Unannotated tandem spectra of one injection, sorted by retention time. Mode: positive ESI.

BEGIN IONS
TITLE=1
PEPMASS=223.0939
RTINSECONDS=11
162.9945 100
218.9832 32
144.9841 32
190.9894 32
126.9713 29
163.9932 20
164.9935 17
153.0080 15
172.9776 13
145.9847 11
84.0791 11
200.9736 10
108.9621 10
191.9903 8
110.0732 8
219.9852 8
159.0514 7
155.9666 7
154.9713 6
93.0439 5
116.9888 5
128.9693 5
201.9745 5
137.0105 5
174.9757 5
182.9627 5
148.0871 4
135.0003 4
182.0055 4
178.0644 4
181.0048 4
220.9810 4
138.9722 4
165.9975 3
127.9753 3
84.9585 3
END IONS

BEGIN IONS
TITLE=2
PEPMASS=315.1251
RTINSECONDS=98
149.0597 100
105.0334 41
84.0813 11
150.0599 10
110.0695 8
215.1405 6
121.0891 6
173.1310 5
91.0524 5
END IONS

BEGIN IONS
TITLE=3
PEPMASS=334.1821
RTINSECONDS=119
149.0599 100
105.0324 21
150.0633 13
176.0818 7
106.0382 6
172.1143 6
188.0699 5
244.0833 4
218.1058 4
120.0795 4
128.0717 4
282.0382 4
151.0804 3
148.0809 3
110.0713 3
213.1009 3
156.0796 3
123.0451 3
155.1175 3
END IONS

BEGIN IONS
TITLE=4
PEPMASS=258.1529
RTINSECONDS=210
164.0947 100
134.0838 49
155.0897 11
141.0919 11
120.0682 8
180.1021 7
110.0674 6
127.0757 6
198.1028 5
149.0934 5
162.1011 5
126.0910 5
113.0597 4
126.0695 3
148.0856 3
173.1058 3
70.0648 3
211.0766 3
124.0767 3
201.1158 3
215.1325 3
96.0553 3
119.0610 3
122.0690 3
213.1140 3
163.1076 2
171.0907 2
255.1647 2
150.0993 2
166.0860 2
END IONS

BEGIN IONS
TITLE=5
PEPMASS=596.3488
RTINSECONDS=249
344.1720 100
343.1656 47
345.1742 43
593.3306 27
469.2549 15
468.2479 15
594.3351 14
470.2628 11
346.1772 6
471.2674 3
596.3499 2
END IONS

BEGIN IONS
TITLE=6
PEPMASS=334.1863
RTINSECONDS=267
149.0596 100
105.0337 23
302.1618 18
243.1499 12
137.0574 9
166.0693 9
123.0821 7
124.0775 7
229.1321 7
259.1437 7
287.1411 6
227.1212 6
101.0606 6
180.1042 6
84.0796 5
257.1660 5
97.0655 5
150.0656 5
245.1234 5
120.0783 4
139.0386 4
END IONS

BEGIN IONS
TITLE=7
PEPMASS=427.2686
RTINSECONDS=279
427.2657 100
137.0589 15
180.1022 13
301.1551 12
124.0792 11
105.0703 10
166.0870 10
123.0426 8
159.0792 8
113.0609 7
424.2848 7
197.0740 6
304.1463 6
165.0905 6
131.0863 6
343.1688 6
161.0976 6
273.1185 6
107.0876 5
240.1002 5
177.0870 5
209.1316 5
323.1639 5
240.0712 5
149.0972 5
END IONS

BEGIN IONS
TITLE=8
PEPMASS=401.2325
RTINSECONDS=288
180.1017 100
398.3422 89
166.0862 67
399.3455 39
387.2167 33
124.0754 17
374.2095 15
276.1467 13
257.1266 13
303.1715 12
329.1841 11
181.1042 11
148.1124 10
254.1451 10
342.2007 9
121.0899 8
126.0909 8
167.0891 7
179.0717 6
213.1432 6
168.0971 5
133.0986 5
227.1547 5
232.1472 5
388.2211 4
363.3003 4
108.0812 4
98.0948 4
95.0857 4
386.2097 4
313.1874 4
311.1789 4
375.2120 4
134.0972 4
123.0802 4
120.0781 4
END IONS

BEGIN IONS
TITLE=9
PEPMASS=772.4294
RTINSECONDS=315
357.1813 100
180.1019 86
303.1707 75
482.2652 54
358.1854 35
647.3450 20
483.2685 19
304.1737 13
181.1048 8
648.3477 8
345.1811 7
359.1895 5
124.0763 4
484.2708 3
346.1862 2
END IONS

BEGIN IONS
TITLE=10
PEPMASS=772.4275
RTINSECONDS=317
357.1812 100
180.1019 80
303.1705 72
482.2648 45
358.1859 32
647.3433 21
483.2688 16
304.1736 15
648.3469 8
181.1048 8
359.1875 7
345.1814 5
124.0749 4
522.2592 2
305.1768 2
346.1851 2
649.3530 2
484.2709 2
END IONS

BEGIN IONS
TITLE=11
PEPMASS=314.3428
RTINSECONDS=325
314.3432 100
149.0603 37
180.1027 25
105.0330 18
186.2241 14
240.0561 13
174.1868 12
166.0895 7
150.0621 6
224.0607 5
124.0718 5
95.0870 3
125.0591 3
181.0833 3
121.0930 3
258.0692 3
END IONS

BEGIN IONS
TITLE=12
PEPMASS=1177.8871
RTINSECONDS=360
357.2794 100
358.2827 27
375.2899 19
785.5931 14
786.5963 7
339.2689 5
376.2934 5
359.2858 3
767.5823 3
END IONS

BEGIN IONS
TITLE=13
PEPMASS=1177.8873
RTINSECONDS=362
357.2792 100
358.2825 26
375.2898 18
785.5925 11
786.5961 6
339.2685 5
376.2935 4
359.2859 3
767.5823 2
END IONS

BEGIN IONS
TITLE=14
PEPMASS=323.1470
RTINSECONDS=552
323.1441 100
284.2921 39
193.0843 38
321.1700 36
95.0849 30
121.0625 30
321.2067 30
209.0803 27
267.1193 27
85.0286 25
251.1274 24
165.0891 24
86.0959 22
97.0626 21
191.0685 19
183.0601 18
123.1152 18
137.0939 17
265.1093 17
167.0680 16
233.9054 16
321.1296 16
210.8912 15
END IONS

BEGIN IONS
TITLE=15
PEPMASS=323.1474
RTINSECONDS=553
323.1488 100
119.0845 52
123.0818 41
191.0685 31
137.0576 30
137.0974 29
83.0844 29
145.1020 29
60.0458 28
265.1066 28
121.1026 27
263.1610 27
321.1602 26
86.0948 26
284.2969 24
251.1303 23
321.2036 23
133.1008 20
135.1167 20
249.1082 20
139.0759 20
265.1417 20
99.0429 19
95.0860 18
END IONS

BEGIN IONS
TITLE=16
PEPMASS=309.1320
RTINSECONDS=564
251.1311 100
95.0853 93
121.0623 93
307.1475 89
123.0790 83
119.0850 81
123.0415 75
164.0800 69
307.1881 66
309.1283 66
105.0706 65
125.0222 64
121.1009 59
107.0845 54
165.0525 53
111.0802 52
123.1145 49
163.0717 49
181.0851 48
218.8738 48
197.0167 47
179.0662 46
256.2583 46
193.0824 45
109.1007 43
237.1057 42
109.0644 41
179.1068 41
101.0582 40
END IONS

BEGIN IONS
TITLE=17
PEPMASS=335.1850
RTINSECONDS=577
335.1856 100
123.0793 75
333.2085 70
121.0993 45
181.0834 42
333.1658 39
277.1758 39
97.1011 38
277.1420 36
142.1194 36
279.1557 34
275.1226 33
169.0833 32
97.0627 31
193.0828 29
111.0451 29
179.1046 28
123.0406 27
223.0933 26
251.1230 26
151.0741 26
235.1321 26
105.0698 25
279.1176 25
81.0691 25
153.1274 25
END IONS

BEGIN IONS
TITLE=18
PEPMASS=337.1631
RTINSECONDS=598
209.0782 100
335.1784 91
284.2955 85
121.0994 79
223.0953 75
335.2192 68
109.1004 65
277.1822 62
177.0897 60
335.1526 60
123.0425 59
60.0460 58
105.0700 51
256.2659 51
337.1644 50
123.0820 48
85.1021 48
221.1165 45
165.0558 44
193.0862 44
277.1428 44
207.1376 43
265.1035 41
107.0861 39
151.1114 37
123.1171 36
163.0733 36
163.1127 35
97.0651 35
93.0692 34
137.1320 34
249.1120 31
156.1381 31
111.0800 31
142.1233 30
67.0539 29
END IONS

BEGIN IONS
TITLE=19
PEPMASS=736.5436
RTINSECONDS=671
74.0964 100
123.0406 14
137.0577 11
209.0795 9
255.1183 9
197.0772 8
181.0830 7
195.0991 7
271.1141 6
183.0620 6
75.1002 5
211.0944 5
329.1554 5
179.0669 5
193.0852 5
415.1921 4
385.1792 4
313.1624 4
397.1857 4
295.1512 4
237.1089 4
551.3295 4
251.1248 4
311.1424 3
281.1338 3
269.1394 3
253.1037 3
733.3649 3
285.1332 3
197.1142 3
235.1275 3
253.1409 3
381.1956 3
387.2036 3
427.2319 3
421.2175 3
END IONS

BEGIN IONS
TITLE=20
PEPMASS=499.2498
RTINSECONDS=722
123.0415 100
181.0828 47
255.1218 38
295.1512 38
237.1115 38
137.0574 36
195.0977 32
499.2542 31
197.0798 28
193.0837 25
179.0681 24
251.1255 23
309.1675 21
253.1064 20
223.0972 20
267.1183 19
179.1034 18
239.0901 17
497.2789 16
121.0625 16
163.0741 15
311.1486 15
369.1892 15
253.1375 15
183.0632 15
239.1276 15
283.1137 15
235.1294 13
74.0954 12
209.0795 12
277.1409 12
125.0188 12
165.0529 11
325.1596 11
221.1178 11
139.0739 11
END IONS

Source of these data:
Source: Homo sapiens
Mass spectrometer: maXis
Preparation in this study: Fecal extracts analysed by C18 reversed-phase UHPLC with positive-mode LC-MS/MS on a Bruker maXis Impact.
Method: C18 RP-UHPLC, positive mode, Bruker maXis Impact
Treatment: baseline before ketone supplementation
Material: feces
Time: baseline
Project: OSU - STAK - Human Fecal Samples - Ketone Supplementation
